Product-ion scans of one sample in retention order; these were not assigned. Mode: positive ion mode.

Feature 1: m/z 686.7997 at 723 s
# m/e;RelativeIntensity
184.0738;12
438.2929;7
438.7841;5
447.2904;5
615.4999;10
616.4959;14
686.7996;100

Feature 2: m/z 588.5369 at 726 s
# m/e;RelativeIntensity
587.5506;23
588.4493;3
588.5334;100

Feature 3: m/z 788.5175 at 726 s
# m/e;RelativeIntensity
146.9814;5
167.9789;4
184.0733;61
185.0754;7
185.9901;3
439.2249;4
443.2589;2
504.2446;7
729.4811;10
730.4869;5
785.5160;5
785.5873;4
786.0143;3
788.5193;100

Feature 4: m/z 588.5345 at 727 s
# m/e;RelativeIntensity
115.9649;1
588.5336;100

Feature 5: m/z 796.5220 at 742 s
# m/e;RelativeIntensity
124.9341;4
146.9836;6
167.9797;12
184.0708;4
185.9899;4
747.4986;3
757.5152;3
780.5544;3
793.4573;4
796.5220;100

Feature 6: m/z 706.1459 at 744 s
# m/e;RelativeIntensity
496.8228;5
706.1484;100

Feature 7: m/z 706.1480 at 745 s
# m/e;RelativeIntensity
380.2416;6
706.1483;100

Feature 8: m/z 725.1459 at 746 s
# m/e;RelativeIntensity
423.2566;5
452.2801;4
481.3190;5
649.4185;5
685.4370;5
686.4326;4
725.1475;100

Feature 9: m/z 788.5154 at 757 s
# m/e;RelativeIntensity
125.0001;4
146.9826;4
167.9817;3
184.0729;61
185.0763;7
185.9906;3
439.2186;7
504.2468;7
729.4901;10
730.4858;4
785.5191;5
785.5900;5
786.0173;3
788.5201;100

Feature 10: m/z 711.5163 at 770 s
# m/e;RelativeIntensity
339.2850;4
643.4251;3
643.5263;100
644.5327;31
645.5305;7

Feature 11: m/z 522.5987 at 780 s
# m/e;RelativeIntensity
135.0045;7
522.5974;100

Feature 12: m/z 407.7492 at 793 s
# m/e;RelativeIntensity
86.0994;27
125.0024;80
142.9987;31
163.0151;100
169.0151;34
174.9899;49
181.0218;31
184.0741;98
185.0124;31
189.0054;63
191.0018;29
334.1716;29
335.1652;68
337.1991;27

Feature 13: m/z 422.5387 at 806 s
# m/e;RelativeIntensity
131.0017;52
149.0124;100
167.0253;71
247.9321;37
256.8971;30
292.9520;31
307.9265;32

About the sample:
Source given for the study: food metagenome
MS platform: maXis
Extract: ethanol-water (19:1)
Material: Chuck_roast_raw
Setting: solid material, frozen
Method: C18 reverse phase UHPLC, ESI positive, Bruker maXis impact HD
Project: GFOP - Food - Beverage - Data set 1
